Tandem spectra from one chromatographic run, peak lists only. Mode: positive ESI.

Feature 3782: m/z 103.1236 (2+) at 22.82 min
86.097:100 69.071:6

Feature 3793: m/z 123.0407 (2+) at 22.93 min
118.036:35 101.171:7 100.025:100 82.015:11 80.349:7 80.051:10 73.790:9 73.737:10 70.681:8 68.022:7

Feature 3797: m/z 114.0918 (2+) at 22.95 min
114.092:100 107.881:1 97.065:1 96.081:5 87.488:1 80.094:1 79.055:8 70.695:1 70.540:1 69.071:5

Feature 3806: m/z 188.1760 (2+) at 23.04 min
188.176:66 171.149:52 117.103:17 100.076:66 72.082:100 58.066:3

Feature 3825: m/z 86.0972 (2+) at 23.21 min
96.223:1 86.097:100 83.772:1 77.943:1 73.718:1 70.538:1 69.071:6 62.643:1 58.937:1

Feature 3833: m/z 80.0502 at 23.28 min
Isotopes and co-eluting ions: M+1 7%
80.050:100 53.039:2

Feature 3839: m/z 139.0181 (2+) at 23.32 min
107.888:24 96.236:21 96.230:18 80.242:20 77.732:19 76.843:20 73.912:21 73.703:18 73.679:20 56.966:100

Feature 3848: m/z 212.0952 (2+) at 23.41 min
212.095:100 195.113:1 168.069:1 123.011:3 90.092:3 88.077:1 72.082:4 59.050:1 58.066:5

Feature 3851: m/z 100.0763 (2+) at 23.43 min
100.076:100 83.086:3 82.066:4 79.608:1 77.942:1 76.257:1 72.082:1 70.162:1 56.050:12 55.055:1

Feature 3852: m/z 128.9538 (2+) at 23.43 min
128.954:100 96.227:3 80.109:3 80.061:3 80.018:3 80.012:3 79.978:3 79.960:3 76.644:3 62.983:26

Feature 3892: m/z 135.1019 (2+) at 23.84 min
154.643:14 92.130:14 87.735:15 86.357:13 77.000:12 73.926:13 73.785:15 73.066:100 59.050:18 58.931:15

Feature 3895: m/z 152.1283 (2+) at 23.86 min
135.102:13 117.092:13 89.060:6 73.066:15 59.050:100

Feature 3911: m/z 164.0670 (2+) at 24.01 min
123.040:10 118.035:34 100.025:100 82.015:25

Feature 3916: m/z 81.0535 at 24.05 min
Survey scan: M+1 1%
81.053:100 67.886:1 67.881:1 54.043:1

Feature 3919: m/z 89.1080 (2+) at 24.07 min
72.082:100

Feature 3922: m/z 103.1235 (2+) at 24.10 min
86.097:100 69.071:7

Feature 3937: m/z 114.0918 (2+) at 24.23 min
114.092:100 107.875:1 97.065:2 96.081:6 83.905:1 80.353:1 79.055:7 73.793:1 69.071:5 68.050:2

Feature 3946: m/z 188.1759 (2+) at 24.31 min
188.176:60 171.149:47 117.103:20 100.076:63 72.082:100 72.045:4

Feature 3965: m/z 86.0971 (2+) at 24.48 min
86.097:100 77.938:1 73.717:1 70.754:1 70.693:1 69.071:5 67.951:1 67.897:1 67.893:1 67.852:1

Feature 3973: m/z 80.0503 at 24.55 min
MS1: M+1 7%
80.050:100 53.040:2

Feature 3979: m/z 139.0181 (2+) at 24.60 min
84.036:26 83.842:29 80.421:25 80.386:24 77.051:24 77.029:25 77.001:24 73.762:23 73.692:28 56.966:100

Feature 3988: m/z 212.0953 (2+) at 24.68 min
212.095:100 195.113:1 168.069:1 123.011:4 90.092:3 88.076:2 79.447:1 72.082:5 59.050:1 58.066:7

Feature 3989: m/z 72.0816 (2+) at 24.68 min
79.790:1 72.082:100 70.329:1 67.697:1 54.123:1

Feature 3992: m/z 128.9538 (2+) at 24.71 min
137.060:2 128.954:100 86.755:2 86.725:2 86.719:2 82.939:2 79.377:3 77.934:2 69.954:2 62.983:18

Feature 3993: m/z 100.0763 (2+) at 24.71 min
107.866:1 100.076:100 83.086:3 82.066:5 79.668:1 73.320:1 73.165:1 72.081:1 56.050:9 55.055:3

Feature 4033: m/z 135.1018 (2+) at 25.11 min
80.347:19 77.934:18 77.002:20 76.967:22 73.773:18 73.065:100 70.877:16 70.687:16 64.407:17 59.050:58

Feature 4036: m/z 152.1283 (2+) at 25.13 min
135.102:12 117.091:14 89.061:6 73.066:13 59.050:100

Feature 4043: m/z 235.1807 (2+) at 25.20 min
235.181:47 86.097:100 58.066:5

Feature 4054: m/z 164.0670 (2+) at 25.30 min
141.052:4 123.041:12 118.035:41 100.025:100 82.014:23 80.380:3

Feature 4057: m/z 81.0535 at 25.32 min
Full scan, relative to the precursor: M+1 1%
81.054:100 54.043:2 53.040:1

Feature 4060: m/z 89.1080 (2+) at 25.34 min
72.082:100

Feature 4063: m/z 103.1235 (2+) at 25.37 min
86.097:100 69.071:8

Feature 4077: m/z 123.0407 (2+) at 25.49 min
118.036:32 107.871:10 100.025:100 87.845:10 82.015:15 80.377:12 80.372:11 80.050:10 77.939:9 76.993:10

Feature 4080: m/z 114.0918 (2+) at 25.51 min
121.784:1 114.092:100 96.432:1 96.081:7 84.027:1 80.436:1 80.313:1 79.055:6 70.781:1 69.071:5

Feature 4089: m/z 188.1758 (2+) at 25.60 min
188.176:67 171.149:47 117.103:18 100.076:64 72.082:100

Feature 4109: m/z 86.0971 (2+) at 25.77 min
96.217:1 86.097:100 80.251:1 73.766:1 73.702:1 70.722:1 70.691:1 70.663:1 69.071:6 67.994:1

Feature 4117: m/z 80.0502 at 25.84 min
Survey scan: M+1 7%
80.050:100 53.039:2

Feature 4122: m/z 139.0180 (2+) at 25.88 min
154.644:28 107.871:30 96.217:33 77.054:29 77.022:35 76.925:27 73.759:29 64.411:34 58.931:36 56.966:100

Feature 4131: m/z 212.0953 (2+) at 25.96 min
212.095:100 195.113:1 168.069:1 123.012:3 90.092:3 88.076:1 72.082:4 59.050:1 58.066:5

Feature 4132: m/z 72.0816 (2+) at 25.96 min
72.082:100 70.473:1 55.055:1

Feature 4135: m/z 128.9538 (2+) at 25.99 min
128.954:100 107.873:1 87.046:1 86.358:1 79.842:1 79.671:1 77.940:1 73.147:1 62.983:22 61.975:1

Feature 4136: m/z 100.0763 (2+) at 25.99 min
100.076:100 83.086:3 82.066:3 80.131:1 76.759:1 72.081:1 70.452:1 67.815:1 56.050:10 55.055:2

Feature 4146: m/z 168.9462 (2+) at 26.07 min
152.070:9 128.954:100

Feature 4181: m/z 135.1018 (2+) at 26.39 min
107.869:18 88.021:15 86.356:19 77.936:21 77.166:14 73.911:13 73.866:14 73.066:100 64.411:14 59.050:74

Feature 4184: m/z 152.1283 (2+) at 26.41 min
135.102:14 117.091:15 89.060:7 73.066:14 59.050:100

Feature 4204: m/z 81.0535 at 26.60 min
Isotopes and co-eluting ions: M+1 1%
81.053:100 54.043:1

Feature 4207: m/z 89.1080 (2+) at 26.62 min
72.082:100

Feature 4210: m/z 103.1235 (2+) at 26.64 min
86.097:100 69.071:9

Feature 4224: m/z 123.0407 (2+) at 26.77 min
118.035:42 100.025:100 87.239:9 87.118:9 83.289:10 82.015:10 80.050:14 79.754:10 79.707:9 73.199:9

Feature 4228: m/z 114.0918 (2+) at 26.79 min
114.092:100 97.066:2 96.081:4 87.976:1 86.364:1 80.514:1 79.055:8 77.029:1 72.082:1 69.071:6

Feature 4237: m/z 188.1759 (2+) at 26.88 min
188.176:63 171.150:56 154.582:4 117.103:19 100.076:69 80.333:4 77.047:4 76.953:4 73.869:4 72.082:100

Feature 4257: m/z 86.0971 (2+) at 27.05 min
86.097:100 80.268:1 80.263:1 77.938:1 76.887:1 73.716:1 73.693:1 70.681:1 70.660:1 69.071:6

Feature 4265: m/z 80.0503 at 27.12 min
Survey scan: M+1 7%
80.050:100 53.040:2

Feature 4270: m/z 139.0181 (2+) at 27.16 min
132.547:18 117.209:19 87.798:18 83.956:19 73.958:26 73.774:19 70.875:19 70.863:21 64.407:19 56.966:100

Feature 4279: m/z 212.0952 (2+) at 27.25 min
212.095:100 168.069:1 123.011:3 90.092:3 88.076:1 72.082:4 70.066:1 59.050:1 58.066:5

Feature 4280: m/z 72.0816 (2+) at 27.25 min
72.082:100 55.055:1

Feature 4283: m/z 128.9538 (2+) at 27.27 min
128.954:100 87.004:3 86.354:2 83.181:2 79.561:2 76.283:2 76.254:2 73.111:2 62.983:20 58.930:2

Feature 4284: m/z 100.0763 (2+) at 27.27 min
107.859:1 100.076:100 83.086:1 82.066:4 79.923:1 77.930:1 73.437:1 70.469:1 56.050:11 55.055:1

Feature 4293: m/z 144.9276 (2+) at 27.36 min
154.494:6 144.928:91 121.966:100 96.217:6 87.671:6 86.097:6 80.055:7 73.600:6 73.574:6 62.930:46

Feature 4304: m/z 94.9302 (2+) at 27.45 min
107.867:3 103.688:3 94.930:100 79.840:5 77.936:5 73.188:3 73.165:4 67.742:4 64.410:4 61.831:4

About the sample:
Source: Homo sapiens
Mass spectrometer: Thermo Q Exactive HF hybrid Orbitrap
Preparation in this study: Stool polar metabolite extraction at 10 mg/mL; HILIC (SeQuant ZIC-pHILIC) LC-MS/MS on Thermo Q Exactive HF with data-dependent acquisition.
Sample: time: infancy; material: feces; clinical group: not peanut allergic (tolerant); allergic infant: Tolerant infant; chromatography: HILIC; SeQuant ZIC-pHILIC (150 x 2.1 mm,5um)
Project: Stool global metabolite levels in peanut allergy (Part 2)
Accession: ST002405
